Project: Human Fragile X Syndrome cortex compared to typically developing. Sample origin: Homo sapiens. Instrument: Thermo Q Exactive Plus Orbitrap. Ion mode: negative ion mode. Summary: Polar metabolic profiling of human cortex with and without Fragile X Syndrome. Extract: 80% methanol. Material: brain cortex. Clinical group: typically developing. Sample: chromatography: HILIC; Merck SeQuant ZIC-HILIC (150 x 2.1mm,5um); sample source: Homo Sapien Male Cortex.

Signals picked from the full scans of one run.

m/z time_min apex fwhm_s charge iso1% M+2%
541.266 2.17 4.2e4 16 - - -
101.944 2.17 3.0e4 29 - - -
103.557 2.20 3.3e4 6 - - -
123.901 2.22 5.8e4 38 - - -
199.006 2.22 5.2e4 20 - - -
203.092 2.24 6.9e4 45 - - -
215.140 2.24 5.4e4 23 - - -
229.941 2.24 3.0e4 12 - - -
247.119 2.27 3.8e4 19 - - -
213.963 2.29 3.0e5 16 - - -
137.023 2.29 3.5e4 19 - - -
103.501 2.29 3.4e4 7 - - -
107.035 2.32 3.3e5 6 - - -
203.001 2.32 2.5e5 13 - - -
132.056 2.32 1.9e5 13 - - -
145.051 2.32 1.4e5 6 - - -
91.029 2.32 1.2e5 7 - - -
148.051 2.32 9.1e4 6 - - -
160.043 2.32 7.9e4 36 - - -
94.992 2.32 3.8e4 23 - - -
215.959 2.32 3.2e4 12 - - -
196.010 2.34 1.3e5 16 - - -
221.068 2.34 5.6e4 20 - - -
100.984 2.34 3.2e4 51 - - -
145.061 2.34 3.2e4 16 - - -
772.935 2.37 3.3e4 23 - - -
916.473 2.37 2.9e4 16 - - -
165.018 2.39 5.0e4 28 - - -
173.990 2.39 4.9e4 13 - - -
103.501 2.39 3.2e4 9 - - -
138.019 2.41 8.8e4 20 - - -
83.024 2.44 2.2e5 9 - - -
131.070 2.44 1.8e5 44 - - -
91.029 2.44 1.2e5 6 - - -
134.006 2.44 1.1e5 25 - - -
162.055 2.44 7.2e4 17 - - -
180.033 2.44 5.7e4 22 - - -
151.039 2.44 5.0e4 35 - - -
110.035 2.44 4.3e4 9 - - -
734.914 2.44 3.8e4 28 - - -
100.039 2.44 3.2e4 19 - - -
114.018 2.44 3.1e4 12 - - -
212.036 2.44 3.0e4 7 - - -
101.060 2.46 2.4e5 13 - - -
109.039 2.46 2.2e5 20 - - -
90.008 2.46 1.5e5 7 - - -
145.051 2.46 1.4e5 7 - - -
150.055 2.46 1.0e5 20 - - -
136.051 2.46 8.8e4 6 - - -
150.066 2.46 8.4e4 7 - - -
105.045 2.46 7.2e4 12 - - -
121.051 2.46 6.9e4 13 - - -
122.035 2.46 6.5e4 6 - - -
186.078 2.46 6.0e4 7 - - -
131.035 2.46 5.9e4 9 - - -
133.051 2.46 5.4e4 13 - - -
81.044 2.46 4.6e4 16 - - -
162.066 2.46 4.1e4 7 - - -
147.067 2.46 3.8e4 10 - - -
96.008 2.46 3.6e4 52 - - -
189.077 2.46 3.2e4 7 - - -
95.024 2.46 2.9e4 10 - - -
934.006 2.49 3.8e4 12 - - -
88.039 2.51 3.2e5 32 - - -
142.050 2.51 1.5e5 35 - - -
74.989 2.51 5.0e4 23 - - -
77.968 2.51 3.3e4 132 - - -
189.095 2.54 5.7e4 52 - - -
786.952 2.63 2.9e4 25 - - -
91.029 2.66 1.0e5 6 - - -
131.035 2.66 7.1e4 6 - - -
145.051 2.66 6.7e4 9 - - -
144.056 2.66 4.3e4 4 - - -
146.071 2.66 4.2e4 17 - - -
149.046 2.66 3.0e4 13 - - -
135.944 2.68 4.4e4 64 - - -
179.057 2.68 3.8e4 26 - - -
166.065 2.71 3.6e4 12 - - -
126.055 2.71 3.1e4 45 - - -
148.039 2.75 8.5e4 15 - - -
727.037 2.78 3.5e4 14 - - -
127.050 2.78 3.1e4 48 - - -
732.032 2.80 4.4e4 38 - - -
934.006 2.80 3.7e4 16 - - -
188.986 2.83 1.8e5 13 - - -
114.055 2.87 1.9e5 23 - - -
194.905 2.87 8.0e4 109 - - -
124.021 2.87 3.0e4 10 - - -
101.060 2.90 3.5e5 35 1 8 -
143.107 2.90 2.4e5 12 - - -
189.131 2.90 5.4e4 184 - - -
178.050 2.92 1.1e5 46 - - -
148.043 2.95 1.5e5 51 - - -
98.948 2.95 8.8e4 12 - - -
276.001 2.95 3.5e4 13 1 8 -
203.057 2.97 4.2e4 48 - - -
153.991 2.99 4.7e4 119 - - -
202.054 3.02 3.2e5 54 - - -
133.086 3.02 7.8e4 23 - - -
179.071 3.02 4.3e4 42 - - -
144.044 3.04 6.7e4 27 - - -
86.023 3.04 4.3e4 25 - - -
191.057 3.07 2.9e5 54 - - -
142.050 3.07 1.7e5 22 - - -
275.104 3.07 8.4e4 39 - - -
136.996 3.07 4.2e4 166 - - -
145.061 3.07 3.2e4 41 - - -
90.008 3.09 2.0e5 62 - - -
192.049 3.09 1.8e5 55 - - -
145.051 3.09 1.8e5 14 - - -
91.029 3.09 1.3e5 33 - - -
134.035 3.09 1.1e5 7 - - -
131.035 3.09 1.1e5 6 - - -
130.040 3.09 1.1e5 9 - - -
92.024 3.09 9.6e4 22 - - -
157.051 3.09 9.2e4 9 - - -
122.035 3.09 8.5e4 6 - - -
136.051 3.09 8.1e4 14 - - -
188.035 3.09 8.0e4 35 - - -
122.043 3.09 7.9e4 22 - - -
133.051 3.09 7.1e4 22 - - -
186.078 3.09 6.6e4 13 - - -
107.043 3.09 6.5e4 25 - - -
107.024 3.09 6.0e4 40 - - -
162.066 3.09 5.8e4 13 - - -
146.071 3.09 5.4e4 6 - - -
112.039 3.09 5.4e4 16 - - -
189.077 3.09 5.2e4 27 - - -
265.120 3.09 4.5e4 25 - - -
93.008 3.09 3.9e4 58 - - -
173.045 3.09 3.5e4 19 - - -
130.032 3.09 3.0e4 20 - - -
162.902 3.11 8.0e4 14 - - -
212.036 3.11 4.2e4 23 - - -
611.043 3.11 4.2e4 19 2 41 -
201.077 3.11 3.1e4 35 - - -
126.091 3.14 9.2e4 52 - - -
158.081 3.14 8.0e4 56 - - -
164.899 3.14 4.7e4 14 - - -
257.093 3.14 4.5e4 23 - - -
88.039 3.16 3.2e5 12 - - -
128.034 3.16 2.3e5 45 - - -
87.044 3.16 2.2e5 10 - - -
129.055 3.16 1.2e5 32 - - -
211.133 3.16 3.9e4 7 - - -
218.049 3.16 3.7e4 43 - - -
227.103 3.17 4.4e4 59 - - -
131.035 3.19 3.3e4 6 - - -
100.039 3.19 2.9e4 38 - - -
125.034 3.21 9.1e4 26 - - -
221.093 3.21 6.2e4 43 - - -
611.294 3.21 5.4e4 10 - - -
603.784 3.21 3.1e4 10 - - -
151.050 3.23 1.9e5 22 - - -
201.124 3.23 1.6e5 70 - - -
380.147 3.23 5.7e4 80 - - -
610.792 3.23 3.9e4 15 - - -
108.081 3.23 3.8e4 42 - - -
176.038 3.26 1.1e5 45 - - -
167.057 3.26 6.5e4 185 - - -
297.066 3.26 3.2e4 26 - - -
88.039 3.28 3.3e5 4 - - -
143.107 3.28 2.3e5 9 - - -
263.023 3.28 1.8e5 17 1 11 5
146.027 3.28 1.5e5 39 - - -
604.035 3.28 4.1e4 10 - - -
131.035 3.28 3.6e4 9 - - -
87.044 3.31 2.8e5 6 - - -
116.070 3.31 2.4e5 20 1 6 -
110.999 3.31 6.4e4 184 - - -
174.022 3.31 5.6e4 30 - - -
114.055 3.33 2.6e5 13 - - -
199.133 3.33 3.1e4 30 - - -
293.034 3.36 9.1e4 21 1 17 -
186.114 3.36 4.0e4 133 - - -
145.051 3.36 3.7e4 6 - - -
199.018 3.36 3.3e4 16 - - -
785.948 3.36 3.3e4 17 - - -
143.107 3.38 2.2e5 6 - - -
96.959 3.40 3.5e4 16 - - -
121.040 3.43 2.5e5 26 - - -
113.034 3.43 8.6e4 28 - - -
231.016 3.43 5.5e4 15 - - -
131.035 3.43 4.5e4 4 - - -
172.957 3.45 1.1e5 100 - - -
124.990 3.45 9.3e4 16 - - -
198.954 3.45 5.1e4 156 - - -
133.051 3.45 3.3e4 7 - - -
143.107 3.53 2.5e5 12 - - -
114.055 3.55 2.9e5 22 - - -
231.135 3.55 1.7e5 58 - - -
258.921 3.55 5.2e4 91 - - -
109.039 3.57 2.0e5 19 - - -
145.051 3.57 1.1e5 12 - - -
198.022 3.57 3.8e4 10 - - -
772.434 3.57 3.1e4 22 - - -
187.061 3.57 2.9e4 25 - - -
116.927 3.60 8.4e4 184 - - -
709.353 3.62 4.6e4 17 - - -
206.046 3.62 2.9e4 32 - - -
138.055 3.65 6.9e4 41 - - -
174.076 3.65 3.2e4 48 - - -
143.107 3.69 2.4e5 9 - - -
133.991 3.69 2.3e5 10 - - -
197.067 3.69 5.7e4 29 - - -
188.939 3.69 3.2e4 70 - - -
255.089 3.72 1.4e5 34 - - -
251.104 3.72 7.3e4 58 1 17 -
220.178 3.72 4.2e4 26 - - -
103.039 3.74 1.7e5 6 - - -
164.115 3.74 5.2e4 184 - - -
192.085 3.74 3.4e4 36 - - -
178.025 3.74 3.1e4 33 - - -
90.970 3.74 2.9e4 29 - - -
80.964 3.77 9.9e4 68 - - -
131.035 3.77 6.3e4 13 - - -
175.061 3.77 4.8e4 6 - - -
133.991 3.79 3.3e5 15 - - -
128.034 3.79 2.4e5 39 - - -
87.044 3.82 3.2e5 17 - - -
154.946 3.82 5.4e4 81 - - -
193.036 3.82 4.2e4 33 - - -
114.055 3.84 3.0e5 6 - - -
191.082 3.84 2.8e5 38 - - -
116.070 3.84 2.4e5 22 1 7 -
121.040 3.84 1.5e5 7 - - -
115.039 3.84 1.3e5 20 - - -
85.028 3.84 9.2e4 67 - - -
169.069 3.84 3.1e4 46 - - -
184.061 3.84 3.1e4 19 - - -
145.051 3.86 2.5e5 9 - - -
91.029 3.86 1.6e5 19 - - -
171.067 3.86 1.3e5 13 - - -
148.051 3.86 1.3e5 13 - - -
227.140 3.86 1.2e5 80 - - -
163.061 3.86 1.2e5 13 - - -
131.035 3.86 1.2e5 4 - - -
150.066 3.86 1.2e5 10 - - -
130.040 3.86 1.2e5 25 - - -
121.051 3.86 1.2e5 13 - - -
134.035 3.86 1.2e5 19 - - -
118.040 3.86 1.1e5 13 - - -
136.051 3.86 1.1e5 9 - - -
92.024 3.86 1.1e5 19 - - -
157.051 3.86 1.0e5 9 - - -
133.051 3.86 1.0e5 9 - - -
105.045 3.86 1.0e5 9 - - -
82.040 3.86 9.8e4 19 - - -
107.024 3.86 9.5e4 10 - - -
186.077 3.86 9.4e4 29 - - -
125.035 3.86 9.3e4 26 - - -
124.050 3.86 8.8e4 13 - - -
149.046 3.86 8.5e4 32 - - -
110.035 3.86 8.2e4 13 - - -
81.044 3.86 8.2e4 19 - - -
147.067 3.86 8.0e4 9 - - -
162.066 3.86 6.6e4 12 - - -
198.078 3.86 6.1e4 13 - - -
138.066 3.86 5.9e4 14 - - -
114.018 3.86 5.0e4 23 - - -
173.046 3.86 4.9e4 7 - - -
160.051 3.86 4.7e4 9 - - -
144.056 3.86 4.6e4 22 - - -
310.116 3.86 4.2e4 28 1 24 -
133.040 3.86 4.1e4 9 - - -
213.089 3.86 3.8e4 16 - - -
146.035 3.86 3.7e4 7 - - -
108.056 3.86 3.4e4 10 - - -
204.033 3.86 3.2e4 17 - - -
110.024 3.86 3.2e4 12 - - -
204.913 3.86 3.2e4 62 - - -
135.055 3.86 3.2e4 10 - - -
194.029 3.86 3.1e4 28 - - -
158.045 3.89 4.6e4 38 - - -
111.014 3.94 4.0e4 9 - - -
90.008 3.96 1.9e5 39 - - -
112.016 3.96 5.4e4 20 - - -
188.111 3.96 4.6e4 46 - - -
142.065 3.96 4.1e4 22 - - -
133.001 3.98 6.0e4 14 - - -
172.994 3.98 5.4e4 17 - - -
204.066 4.01 1.5e5 22 - - -
246.008 4.01 7.2e4 16 1 17 -
195.052 4.01 3.2e4 32 - - -
151.012 4.03 6.2e4 17 - - -
111.023 4.03 4.9e4 12 - - -
288.157 4.03 3.2e4 45 - - -
143.107 4.06 2.3e5 22 - - -
155.070 4.06 4.9e4 25 - - -
253.091 4.06 5.7e4 23 - - -
83.024 4.08 3.2e5 10 - - -
145.051 4.08 2.0e5 9 - - -
105.045 4.08 9.6e4 7 - - -
122.035 4.08 8.0e4 4 - - -
162.066 4.08 5.9e4 7 - - -
189.077 4.08 5.2e4 7 - - -
93.008 4.08 4.4e4 32 - - -
611.043 4.08 3.4e4 30 - - -
84.008 4.08 3.3e4 45 - - -
604.035 4.08 3.3e4 22 - - -
132.011 4.11 3.0e5 9 - - -
116.070 4.11 2.4e5 6 - - -
128.034 4.11 1.8e5 7 - - -
136.990 4.11 4.8e4 20 - - -
278.115 4.11 4.3e4 31 1 10 -
234.077 4.11 2.6e5 32 - - -
115.039 4.13 1.5e5 26 - - -
161.045 4.13 5.8e4 39 - - -
108.044 4.13 3.1e4 35 - - -
134.046 4.15 2.4e5 45 - - -
96.044 4.15 1.2e5 33 - - -
267.146 4.15 1.1e5 39 - - -
183.077 4.15 7.7e4 26 - - -
134.060 4.15 6.1e4 27 - - -
127.050 4.15 3.3e4 30 - - -
222.077 4.15 3.3e4 27 - - -
208.080 4.15 3.1e4 19 - - -
135.030 4.18 1.1e5 23 - - -
162.022 4.18 6.0e4 30 - - -
168.066 4.20 2.9e5 51 - - -
143.107 4.20 2.3e5 16 - - -
87.007 4.20 9.6e4 19 - - -
237.088 4.20 8.8e4 24 - - -
181.061 4.20 3.4e4 26 - - -
318.167 4.20 2.9e4 39 - - -
255.099 4.21 3.4e5 25 1 12 -
207.077 4.23 2.3e5 25 - - -
151.050 4.23 2.1e5 27 - - -
165.066 4.23 1.2e5 27 - - -
104.042 4.23 1.1e5 30 - - -
124.076 4.23 4.8e4 43 - - -
235.080 4.23 4.2e4 30 - - -
126.055 4.23 3.7e4 100 - - -
277.081 4.23 8.6e4 22 - - -
121.028 4.25 2.8e5 9 - - -
258.146 4.25 2.0e5 33 1 16 -
193.994 4.25 4.1e4 14 - - -
271.045 4.25 3.4e4 17 - - -
107.035 4.32 3.7e5 6 - - -
116.070 4.32 2.3e5 12 - - -
174.022 4.32 1.8e5 26 - - -
145.051 4.32 1.3e5 9 - - -
123.055 4.32 1.1e5 35 - - -
91.029 4.32 1.0e5 6 - - -
105.045 4.32 8.2e4 6 - - -
130.040 4.32 8.2e4 4 - - -
131.035 4.32 8.1e4 7 - - -
157.051 4.32 8.0e4 7 - - -
148.051 4.32 7.8e4 12 - - -
121.051 4.32 7.8e4 6 - - -
136.051 4.32 6.3e4 6 - - -
118.040 4.32 6.0e4 4 - - -
215.073 4.32 4.9e4 12 - - -
207.087 4.32 4.5e4 26 - - -
86.023 4.32 4.2e4 78 - - -
189.077 4.32 4.1e4 6 - - -
175.061 4.32 3.9e4 12 - - -
220.028 4.32 3.8e4 21 - - -
249.091 4.32 3.0e4 33 - - -
135.944 4.32 3.0e4 42 - - -
137.035 4.35 1.2e5 17 - - -
225.088 4.35 5.8e4 46 - - -
161.064 4.35 4.6e4 33 - - -
95.024 4.35 3.7e4 16 - - -
114.018 4.35 3.2e4 17 - - -
400.055 4.37 7.1e4 42 - - -
134.007 4.37 4.5e4 22 - - -
321.081 4.37 4.5e4 49 - - -
392.069 4.37 3.6e4 30 - - -
267.074 4.37 3.1e4 16 - - -
189.033 4.39 2.7e5 27 1 8 -
221.093 4.39 1.4e5 16 1 12 -
240.085 4.42 1.1e5 42 - - -
227.049 4.42 9.5e4 29 - - -
238.108 4.42 5.6e4 102 - - -
162.066 4.42 3.4e4 12 - - -
130.050 4.44 2.7e5 10 - - -
322.077 4.44 1.6e5 49 - - -
155.045 4.44 9.9e4 32 - - -
218.113 4.44 4.8e4 25 - - -
199.133 4.44 3.1e4 56 - - -
110.974 4.47 2.5e5 7 - - -
213.124 4.47 6.0e4 49 - - -
131.035 4.47 4.6e4 7 - - -
213.143 4.47 3.6e4 166 - - -
116.070 4.49 2.4e5 6 - - -
160.006 4.49 7.6e4 26 - - -
116.016 4.49 3.7e4 20 - - -
195.033 4.51 1.2e5 26 - - -
236.093 4.51 5.3e4 22 - - -
218.114 4.51 4.4e4 9 - - -
112.046 4.51 3.1e4 6 - - -
147.044 4.54 1.8e5 10 - - -
220.107 4.54 9.1e4 24 - - -
121.028 4.56 2.4e5 6 - - -
210.088 4.56 5.7e4 48 - - -
445.200 4.56 5.2e4 29 1 25 -
244.100 4.56 4.1e4 33 - - -
251.079 4.59 4.9e4 25 - - -
262.067 4.59 3.5e4 37 - - -
